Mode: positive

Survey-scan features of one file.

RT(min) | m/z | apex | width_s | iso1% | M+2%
2.22 | 132.042 | 1.8e3 | 3 | - | -
2.22 | 374.054 | 7.5e2 | 4 | 18 | -
2.22 | 747.093 | 6.3e2 | 4 | 34 | 27
2.22 | 1040.177 | 4.3e2 | 4 | 41 | 43
2.22 | 1094.093 | 3.1e2 | 5 | 55 | 49
2.22 | 133.055 | 2.9e2 | 4 | - | -
2.22 | 134.048 | 2.5e2 | 4 | 10 | -
2.22 | 132.330 | 2.5e2 | 3 | - | -
2.24 | 691.094 | 1.6e2 | 6 | - | -
2.27 | 347.011 | 2.4e2 | 5 | - | -
2.27 | 427.973 | 2.0e2 | 5 | - | -
2.29 | 538.118 | 7.2e2 | 3 | 24 | 16
2.36 | 146.062 | 2.7e2 | 3 | 13 | -
2.39 | 226.070 | 5.4e2 | 3 | - | -
2.41 | 210.077 | 2.9e2 | 3 | 14 | -
2.55 | 240.051 | 1.9e2 | 4 | - | -
2.56 | 166.084 | 7.1e2 | 3 | - | -
2.73 | 125.024 | 3.3e2 | 3 | 10 | -
3.04 | 158.964 | 1.9e2 | 63 | - | -
3.22 | 188.070 | 5.4e2 | 2 | - | -
3.22 | 205.098 | 2.5e2 | 3 | - | -
3.33 | 207.058 | 1.0e3 | 3 | - | -
3.33 | 369.108 | 7.4e2 | 3 | 21 | 8
3.33 | 862.202 | 5.7e2 | 3 | - | -
3.33 | 502.980 | 2.4e2 | 4 | 24 | 34
3.33 | 864.204 | 1.9e2 | 3 | - | -
3.33 | 498.164 | 1.7e2 | 3 | - | -
3.34 | 414.155 | 1.5e3 | 3 | 24 | 16
3.34 | 252.106 | 1.3e3 | 3 | 16 | 15
3.34 | 202.126 | 5.1e2 | 3 | 18 | -
3.34 | 130.066 | 3.5e2 | 3 | 13 | -
3.34 | 381.139 | 2.1e2 | 3 | 26 | -
3.34 | 548.028 | 2.0e2 | 3 | 28 | -
3.34 | 208.065 | 1.8e2 | 3 | - | -
3.34 | 494.112 | 1.7e2 | 2 | - | -
3.48 | 249.086 | 2.7e2 | 2 | - | -
3.55 | 279.136 | 1.8e2 | 3 | - | -
3.72 | 741.210 | 8.6e2 | 3 | 38 | 10
3.72 | 773.198 | 3.2e2 | 3 | 22 | 9
3.73 | 595.157 | 2.1e2 | 2 | - | -
3.81 | 404.152 | 3.4e2 | 3 | - | -
3.81 | 790.261 | 3.3e2 | 3 | 38 | -
3.81 | 795.218 | 3.0e2 | 4 | 38 | -
3.81 | 224.070 | 2.1e2 | 3 | - | -
3.81 | 425.081 | 2.1e2 | 3 | - | -
3.81 | 411.083 | 2.0e2 | 4 | 23 | -
3.81 | 409.108 | 1.7e2 | 3 | - | -
3.82 | 664.096 | 4.6e2 | 3 | - | -
3.82 | 208.074 | 4.4e2 | 3 | - | -
3.82 | 635.147 | 3.9e2 | 3 | 33 | -
3.82 | 607.133 | 3.6e2 | 3 | 63 | -
3.82 | 665.104 | 3.6e2 | 3 | - | -
3.82 | 440.035 | 3.4e2 | 4 | - | -
3.82 | 827.151 | 3.3e2 | 3 | 37 | 19
3.82 | 386.117 | 3.1e2 | 4 | - | -
3.82 | 441.044 | 3.0e2 | 3 | - | -
3.82 | 226.083 | 2.8e2 | 3 | - | -
3.82 | 387.125 | 2.5e2 | 2 | - | -
3.82 | 800.187 | 2.2e2 | 2 | 47 | -
3.84 | 919.102 | 2.6e2 | 2 | - | -
3.85 | 237.071 | 5.9e2 | 3 | - | -
3.86 | 399.117 | 8.3e2 | 3 | 26 | -
3.86 | 160.077 | 4.1e2 | 4 | 15 | -
3.86 | 532.993 | 1.9e2 | 4 | - | -
3.87 | 757.199 | 1.7e2 | 3 | 46 | -
3.97 | 757.205 | 1.6e3 | 3 | 39 | 11
3.97 | 207.065 | 5.5e2 | 3 | - | -
3.97 | 404.151 | 3.9e2 | 3 | 23 | 8
3.97 | 225.077 | 3.1e2 | 4 | - | -
4.00 | 207.140 | 2.5e2 | 3 | 18 | -
4.05 | 379.092 | 2.0e2 | 3 | - | -
4.15 | 172.098 | 1.8e2 | 3 | 11 | -
4.25 | 595.155 | 1.2e3 | 3 | 29 | 8
4.25 | 433.109 | 1.7e2 | 3 | - | -
4.25 | 162.057 | 2.5e2 | 3 | - | -
4.33 | 236.183 | 6.1e2 | 4 | - | -
4.33 | 235.554 | 2.7e2 | 2 | - | -
4.33 | 235.623 | 1.8e2 | 3 | - | -
4.40 | 443.294 | 1.6e2 | 3 | 29 | -
4.44 | 399.118 | 5.7e2 | 3 | 23 | 12
4.44 | 237.070 | 5.4e2 | 3 | 15 | -
4.44 | 160.077 | 4.4e2 | 5 | 16 | -
4.44 | 130.067 | 1.9e2 | 4 | 10 | -
4.46 | 799.324 | 1.6e2 | 2 | 53 | -
4.59 | 579.161 | 2.0e3 | 3 | 35 | 10
4.59 | 433.107 | 1.1e3 | 3 | 28 | 7
4.87 | 1075.140 | 7.7e2 | 3 | 52 | 33
4.87 | 735.073 | 7.0e2 | 4 | 31 | 24
4.87 | 1045.180 | 3.9e2 | 3 | 49 | 15
4.87 | 1415.217 | 3.7e2 | 2 | 68 | 39
4.87 | 225.079 | 2.9e2 | 4 | - | -
4.87 | 1074.134 | 2.8e2 | 3 | - | -
4.87 | 207.417 | 2.6e2 | 3 | - | -
4.87 | 703.134 | 1.9e2 | 3 | 36 | -
4.87 | 207.482 | 1.8e2 | 3 | - | -
4.87 | 512.196 | 1.7e2 | 4 | - | -
4.88 | 647.112 | 1.1e3 | 4 | 34 | 13
4.88 | 208.074 | 5.1e2 | 4 | 20 | -
4.88 | 341.084 | 4.0e2 | 4 | - | -
4.88 | 705.113 | 2.8e2 | 3 | 35 | 10
